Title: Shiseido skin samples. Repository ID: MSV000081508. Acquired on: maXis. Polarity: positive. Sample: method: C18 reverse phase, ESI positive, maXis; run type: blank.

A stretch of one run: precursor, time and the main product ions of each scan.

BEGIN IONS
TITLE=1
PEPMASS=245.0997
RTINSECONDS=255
245.099 100
235.143 9
232.092 9
229.167 7
229.041 10
227.202 11
226.016 9
225.989 6
217.073 6
204.037 5
203.032 3
158.091 8
157.975 10
152.956 10
151.101 5
149.031 11
124.087 10
114.091 8
111.079 11
96.088 9
95.032 11
85.104 8
END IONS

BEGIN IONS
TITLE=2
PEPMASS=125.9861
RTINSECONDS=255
109.074 70
108.048 35
97.012 76
88.951 100
END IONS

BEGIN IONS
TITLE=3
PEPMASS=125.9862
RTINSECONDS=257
116.929 80
107.029 99
105.006 98
89.966 100
84.958 87
END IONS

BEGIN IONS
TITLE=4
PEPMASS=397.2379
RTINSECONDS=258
397.240 100
395.223 93
394.879 5
379.749 3
379.315 5
379.241 2
379.053 4
378.201 5
377.203 9
376.062 9
363.047 4
361.223 4
361.056 9
353.202 6
350.028 7
334.847 5
331.217 4
311.164 6
305.320 6
299.112 8
293.893 8
278.943 8
268.126 8
263.143 6
255.126 6
255.108 6
241.941 10
101.069 7
END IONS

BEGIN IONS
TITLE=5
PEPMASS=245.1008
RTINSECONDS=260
245.100 100
240.938 17
231.948 11
229.143 10
226.146 4
222.038 7
221.988 2
217.115 12
216.032 9
206.028 8
203.158 9
203.063 10
202.968 11
202.097 4
197.065 18
187.121 11
185.152 7
185.110 6
183.142 12
180.944 9
176.936 9
167.039 16
154.061 13
150.029 12
134.073 13
129.055 8
120.933 2
97.045 9
END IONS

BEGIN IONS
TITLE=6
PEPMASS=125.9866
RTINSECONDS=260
125.987 57
124.047 56
120.980 76
102.971 73
99.007 71
89.947 85
84.959 100
84.066 76
END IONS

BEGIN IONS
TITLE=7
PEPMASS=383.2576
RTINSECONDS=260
383.261 100
381.243 89
381.202 7
364.277 10
362.020 6
361.871 7
346.063 9
344.996 8
341.960 7
339.018 10
331.212 6
331.044 7
322.945 6
289.123 6
283.167 11
278.955 6
271.113 6
270.985 6
267.060 9
264.850 11
242.925 9
234.970 7
183.034 7
180.135 7
171.049 8
157.084 6
157.007 9
129.049 9
END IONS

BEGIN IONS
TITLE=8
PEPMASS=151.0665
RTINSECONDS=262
141.185 6
135.106 49
134.073 30
133.105 39
133.061 44
132.002 27
131.978 50
131.051 79
128.053 100
112.075 52
110.038 87
109.023 48
89.059 53
END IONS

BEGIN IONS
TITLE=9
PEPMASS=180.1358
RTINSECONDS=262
174.021 20
173.816 40
168.841 23
165.061 20
164.082 50
163.115 100
162.016 31
162.006 28
156.996 38
146.979 40
146.052 37
145.875 8
145.107 33
144.004 69
139.007 40
137.069 40
134.100 32
131.947 8
131.861 8
126.006 60
122.075 29
107.089 39
107.053 39
98.981 5
97.994 50
END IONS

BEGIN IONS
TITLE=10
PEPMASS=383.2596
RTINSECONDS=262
383.255 100
381.315 6
381.243 41
381.053 8
368.187 5
367.185 5
365.952 8
364.259 6
362.981 7
359.299 7
343.180 6
336.913 5
329.957 7
319.222 6
312.929 8
312.781 5
289.172 5
280.936 8
241.144 5
228.106 7
223.794 8
217.191 7
213.928 6
203.110 7
176.899 5
169.163 6
156.064 6
129.052 7
END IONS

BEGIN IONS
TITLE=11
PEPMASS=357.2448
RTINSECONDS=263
357.244 100
355.230 72
355.201 50
341.242 41
339.229 73
338.232 33
337.218 45
332.290 41
324.213 31
323.244 52
323.027 31
310.898 49
309.908 36
241.122 38
240.944 31
222.157 31
211.175 50
171.081 57
171.067 41
161.059 33
147.047 31
141.053 33
136.072 32
133.100 41
121.102 31
110.109 35
101.073 43
95.053 33
END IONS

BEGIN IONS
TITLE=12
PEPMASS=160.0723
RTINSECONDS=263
160.073 100
154.988 41
152.060 23
144.004 51
141.963 50
141.001 60
140.953 41
137.057 59
131.976 45
118.998 54
114.052 47
113.968 57
102.970 80
97.988 84
97.970 47
END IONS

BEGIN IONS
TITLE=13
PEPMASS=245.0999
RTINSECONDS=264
245.099 100
243.100 11
236.103 1
233.111 7
232.061 6
230.002 6
228.000 6
227.016 5
212.145 9
203.034 16
203.014 5
198.131 11
191.173 7
180.023 7
158.995 8
137.138 7
124.085 6
END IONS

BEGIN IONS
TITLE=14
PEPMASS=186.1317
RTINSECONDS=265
186.129 65
183.122 6
182.124 8
181.125 39
181.051 14
172.951 9
169.163 12
168.147 13
167.039 11
165.070 11
164.117 11
163.115 100
162.006 10
157.066 14
155.057 14
154.111 4
149.129 11
145.106 37
127.110 8
127.093 18
123.079 12
111.082 11
109.107 18
105.070 13
100.967 12
99.063 16
97.064 11
84.972 11
END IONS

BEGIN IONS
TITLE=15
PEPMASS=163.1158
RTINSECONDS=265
163.114 100
153.031 12
152.072 10
149.065 13
146.110 8
145.103 9
143.995 25
138.989 11
137.022 9
135.090 13
122.056 9
108.055 9
95.018 7
93.016 8
92.030 13
84.960 13
79.019 6
END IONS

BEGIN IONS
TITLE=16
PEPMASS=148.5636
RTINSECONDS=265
147.015 21
142.049 69
137.055 93
130.027 63
130.011 88
122.019 53
113.034 85
106.946 100
END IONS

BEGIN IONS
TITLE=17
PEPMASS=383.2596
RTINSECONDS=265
383.258 100
381.341 7
381.241 83
367.199 5
366.295 5
364.856 9
364.228 8
362.951 12
359.131 5
354.406 8
331.225 5
322.658 7
306.941 5
300.869 9
299.912 5
286.928 9
282.885 6
279.124 5
278.937 6
257.088 6
229.125 11
225.858 9
216.119 13
214.097 5
195.927 8
185.076 8
128.043 7
101.071 10
END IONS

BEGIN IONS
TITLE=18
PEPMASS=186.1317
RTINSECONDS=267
186.130 69
183.122 14
182.131 38
181.155 12
181.129 73
181.106 12
180.016 16
168.148 17
164.039 11
163.115 100
162.973 11
162.007 49
150.127 11
149.133 29
145.105 58
144.002 11
141.097 10
132.961 10
130.970 21
127.092 22
126.972 13
125.983 14
111.080 5
110.110 21
95.019 17
93.034 19
END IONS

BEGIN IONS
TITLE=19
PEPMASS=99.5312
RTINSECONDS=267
97.031 100
96.009 48
91.028 47
88.022 33
87.004 55
80.994 34
79.019 79
END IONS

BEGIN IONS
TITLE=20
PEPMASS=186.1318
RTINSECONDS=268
186.130 21
182.129 8
181.211 2
181.128 59
180.963 13
176.940 6
174.042 13
164.120 6
163.115 100
162.004 10
159.040 11
149.133 16
145.104 9
143.995 6
125.983 8
116.950 8
112.034 4
107.086 10
95.974 15
95.017 8
75.024 9
END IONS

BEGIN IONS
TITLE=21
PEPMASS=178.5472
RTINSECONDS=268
177.043 29
176.041 29
168.796 5
168.080 24
167.039 100
164.040 15
163.133 20
161.992 23
160.973 20
158.160 27
151.017 31
143.001 16
138.029 6
135.093 25
135.048 22
97.105 22
END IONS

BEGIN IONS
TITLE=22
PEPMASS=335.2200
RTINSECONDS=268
335.220 100
333.202 30
333.134 8
324.958 8
319.226 5
315.199 4
315.046 5
309.071 5
304.057 4
299.214 5
278.015 6
277.069 7
275.114 7
272.894 5
261.118 5
249.081 4
231.085 7
230.993 7
230.928 6
224.029 5
223.168 5
209.100 6
207.058 8
188.992 5
183.079 7
183.024 5
121.071 5
85.072 6
END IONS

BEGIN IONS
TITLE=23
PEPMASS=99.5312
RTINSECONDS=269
97.031 39
88.022 100
82.019 22
END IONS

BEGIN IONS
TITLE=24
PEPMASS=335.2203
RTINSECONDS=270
335.217 100
333.208 24
333.152 12
332.924 5
326.914 4
319.212 4
319.162 6
318.044 5
316.190 3
315.909 4
315.208 4
308.914 5
304.989 4
298.224 5
290.102 5
281.971 4
272.994 9
266.950 6
259.129 4
250.978 5
249.110 10
238.111 4
233.131 5
221.153 6
195.070 8
171.077 6
153.082 7
83.086 8
END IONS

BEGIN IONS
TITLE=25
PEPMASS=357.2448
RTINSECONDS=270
355.223 14
350.319 14
345.917 13
341.973 17
341.252 24
340.230 40
339.234 100
336.898 13
334.867 17
297.213 16
295.164 14
288.923 27
287.117 18
281.191 15
280.917 16
271.926 14
259.910 17
259.175 25
231.144 20
203.061 22
193.940 15
179.100 21
161.056 13
157.080 17
133.047 14
113.095 15
96.052 18
95.084 27
END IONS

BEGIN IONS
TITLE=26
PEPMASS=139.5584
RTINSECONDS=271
134.983 11
130.065 12
130.011 12
120.980 89
112.051 14
109.035 10
109.003 14
102.971 69
100.992 14
99.046 4
95.063 12
86.951 12
84.960 100
83.086 11
END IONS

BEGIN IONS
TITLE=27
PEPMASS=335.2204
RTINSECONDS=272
335.221 100
333.202 49
328.186 11
325.210 9
324.893 7
319.141 6
318.892 7
315.083 7
312.052 10
310.076 10
304.000 8
299.207 13
290.902 6
286.123 6
279.070 8
275.114 6
265.142 10
263.993 9
245.987 7
240.872 7
237.875 9
236.866 6
229.163 6
227.085 10
221.148 8
219.113 10
182.085 7
129.050 11
END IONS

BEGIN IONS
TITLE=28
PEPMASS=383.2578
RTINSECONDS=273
383.257 100
381.241 55
379.953 4
371.186 4
370.989 4
364.270 5
358.024 5
345.049 5
344.904 6
341.129 5
337.960 4
331.212 5
330.897 5
329.894 4
327.014 5
296.949 4
283.101 7
271.171 5
258.164 5
245.155 4
235.130 5
235.095 6
222.102 7
217.040 5
179.141 5
173.082 5
158.157 4
157.089 6
END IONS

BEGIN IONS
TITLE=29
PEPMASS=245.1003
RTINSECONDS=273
245.100 100
243.103 4
237.099 8
236.004 3
231.932 7
223.159 7
221.156 7
218.270 1
215.269 2
184.094 6
178.011 5
166.856 5
154.053 4
153.908 4
153.890 4
143.068 7
136.857 1
135.106 8
124.089 12
77.014 4
END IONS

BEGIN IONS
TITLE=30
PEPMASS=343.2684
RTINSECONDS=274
343.263 47
341.261 60
341.220 19
326.246 22
325.255 100
323.933 16
323.248 40
323.174 12
299.921 13
297.900 19
283.265 15
275.137 12
265.078 12
226.893 24
223.929 17
217.973 16
209.118 18
206.074 12
205.125 11
171.135 18
171.084 13
163.086 21
157.051 20
145.069 14
129.053 18
124.119 20
110.096 15
77.004 14
END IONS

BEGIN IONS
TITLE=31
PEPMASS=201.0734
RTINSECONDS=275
201.074 100
189.113 9
184.972 12
183.181 12
182.963 5
176.984 4
163.180 6
151.063 9
143.021 1
122.030 9
106.049 3
100.023 5
END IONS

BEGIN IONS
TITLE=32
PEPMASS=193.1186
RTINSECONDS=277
193.116 22
187.954 14
182.088 31
178.101 17
177.111 45
177.069 22
177.038 29
177.016 15
176.982 100
174.971 13
165.115 22
163.040 18
161.060 30
153.083 27
152.946 22
151.987 17
149.085 23
149.058 26
138.950 17
134.947 22
125.068 22
116.083 29
END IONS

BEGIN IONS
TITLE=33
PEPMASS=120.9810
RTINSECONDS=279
120.982 25
102.971 100
84.961 100
END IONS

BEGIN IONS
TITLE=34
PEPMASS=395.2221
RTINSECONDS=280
395.223 100
393.053 3
391.887 2
377.212 2
376.849 2
375.061 3
374.993 2
374.165 3
372.797 3
363.936 2
359.264 2
352.022 2
350.930 2
341.250 3
340.692 3
339.868 2
333.169 2
320.897 2
319.145 2
319.062 2
315.068 2
299.207 2
291.194 2
282.198 2
232.082 2
219.192 2
210.113 2
185.073 2
END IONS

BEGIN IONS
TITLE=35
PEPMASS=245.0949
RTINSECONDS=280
236.945 49
235.768 10
229.206 34
227.116 31
223.920 57
221.141 71
211.065 42
209.178 57
203.136 53
203.027 60
198.956 36
193.098 39
187.066 36
186.003 38
165.984 39
151.968 36
137.074 55
137.017 45
127.110 49
124.088 100
115.964 44
109.100 38
END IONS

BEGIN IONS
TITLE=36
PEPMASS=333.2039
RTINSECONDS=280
333.204 100
331.305 15
331.214 6
331.168 5
316.233 5
309.204 6
301.987 7
300.908 8
297.231 5
290.892 6
290.083 5
282.950 6
282.921 5
278.903 6
277.180 8
273.139 5
271.132 6
261.067 5
256.056 7
251.116 10
238.960 7
224.918 10
205.877 9
180.136 7
155.122 5
136.076 10
135.069 7
129.051 5
END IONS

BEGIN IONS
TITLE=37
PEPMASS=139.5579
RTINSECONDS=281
123.054 14
121.990 13
120.981 100
105.034 10
102.971 77
99.053 11
85.003 9
84.960 74
END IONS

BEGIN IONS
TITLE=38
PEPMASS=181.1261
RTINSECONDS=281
175.038 25
174.136 8
172.047 24
168.150 9
165.110 15
165.055 35
163.962 31
163.117 99
162.012 100
159.969 33
158.076 53
157.959 18
157.015 17
145.954 39
143.994 45
141.017 28
131.977 34
127.096 34
122.073 39
98.982 30
84.958 30
79.015 43
END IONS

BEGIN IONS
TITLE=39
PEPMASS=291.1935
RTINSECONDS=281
291.196 100
289.171 11
289.089 9
285.809 9
274.946 5
266.907 7
255.192 5
252.065 4
250.940 35
248.968 7
246.193 10
237.079 16
232.144 10
231.121 6
221.932 11
215.883 9
211.956 11
189.041 8
183.005 12
180.014 9
179.079 11
174.069 12
170.924 12
155.065 5
135.038 11
115.960 8
110.102 9
97.959 10
END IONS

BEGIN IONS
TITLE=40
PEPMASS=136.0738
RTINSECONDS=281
136.076 100
124.003 26
91.052 25
END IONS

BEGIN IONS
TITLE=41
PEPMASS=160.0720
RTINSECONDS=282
157.974 21
151.986 56
143.993 57
143.050 62
141.958 26
139.054 36
138.035 46
131.975 43
119.028 71
117.956 15
116.967 53
102.970 77
95.085 56
90.947 37
84.961 100
81.070 68
END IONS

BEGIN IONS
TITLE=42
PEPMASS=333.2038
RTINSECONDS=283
333.201 100
331.304 8
331.219 10
331.183 18
330.931 7
330.910 8
323.389 7
322.223 9
310.108 5
310.020 9
309.920 8
293.124 7
291.007 6
289.128 6
285.914 6
274.096 6
244.936 8
242.048 6
235.162 5
230.935 6
229.019 6
225.079 7
213.934 7
193.089 7
190.007 6
175.060 6
113.027 7
95.013 7
END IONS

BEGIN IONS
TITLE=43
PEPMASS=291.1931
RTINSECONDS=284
291.193 100
289.189 13
280.925 12
277.026 6
275.251 9
273.195 10
273.150 9
273.103 9
271.943 12
271.115 7
268.943 10
267.911 8
265.116 11
255.100 8
254.183 10
250.939 8
246.902 9
234.118 10
230.946 14
216.115 10
213.915 8
201.048 11
196.827 7
163.161 13
157.087 23
146.070 8
140.067 13
111.121 12
END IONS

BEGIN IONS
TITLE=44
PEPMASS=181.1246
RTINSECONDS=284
181.127 100
177.030 33
168.049 6
167.080 49
167.029 32
165.065 29
164.115 33
164.080 49
163.119 67
162.013 71
159.969 55
157.980 38
137.076 27
135.099 8
135.082 21
107.068 24
97.971 19
87.042 35
84.959 37
END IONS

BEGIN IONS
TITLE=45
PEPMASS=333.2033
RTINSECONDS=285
333.200 100
331.205 17
324.083 7
319.012 10
317.097 6
309.213 6
303.187 4
287.188 6
277.180 7
275.125 5
272.886 11
265.097 4
263.104 4
259.129 5
242.897 5
238.116 6
230.943 8
230.093 7
225.006 6
217.066 10
201.943 5
169.004 8
157.082 7
149.056 4
131.088 5
121.104 4
99.063 5
84.960 5
END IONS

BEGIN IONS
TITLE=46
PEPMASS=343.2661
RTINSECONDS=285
343.266 35
341.251 28
335.959 26
326.265 15
326.248 13
326.209 18
325.254 100
325.197 27
314.869 20
311.992 13
309.889 13
300.898 14
295.155 12
244.973 15
243.868 13
240.232 82
237.152 15
227.054 13
218.130 13
158.092 15
157.082 12
135.047 15
123.116 13
121.103 12
113.092 15
113.066 19
113.028 14
97.020 15
END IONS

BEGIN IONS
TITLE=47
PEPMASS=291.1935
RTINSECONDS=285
291.195 100
289.221 12
289.161 12
289.132 6
280.207 10
274.255 8
273.186 9
273.142 25
272.974 8
260.922 8
250.938 7
250.868 5
250.132 2
229.122 11
212.208 7
209.030 5
197.009 12
181.096 8
177.164 8
155.802 10
END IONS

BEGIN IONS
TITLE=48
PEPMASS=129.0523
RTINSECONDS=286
129.053 100
127.035 15
116.044 10
END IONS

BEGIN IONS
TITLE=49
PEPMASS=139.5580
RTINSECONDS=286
134.013 13
123.052 17
120.980 84
119.044 13
116.002 12
102.970 63
84.960 100
END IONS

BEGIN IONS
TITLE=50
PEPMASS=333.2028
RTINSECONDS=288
333.206 100
331.304 10
331.216 13
330.951 8
328.055 8
323.376 8
314.291 9
313.290 12
307.901 8
303.170 8
292.896 9
291.182 7
278.900 7
272.900 7
269.919 8
230.988 9
230.930 7
222.944 8
219.922 7
219.173 7
218.080 7
214.137 9
202.065 11
198.997 7
151.096 8
149.080 8
132.092 10
89.059 10
END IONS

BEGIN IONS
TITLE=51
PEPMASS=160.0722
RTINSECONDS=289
160.076 69
149.063 72
146.029 45
144.000 53
141.976 48
140.061 37
139.054 74
126.077 44
125.993 51
120.983 100
103.095 12
95.086 49
END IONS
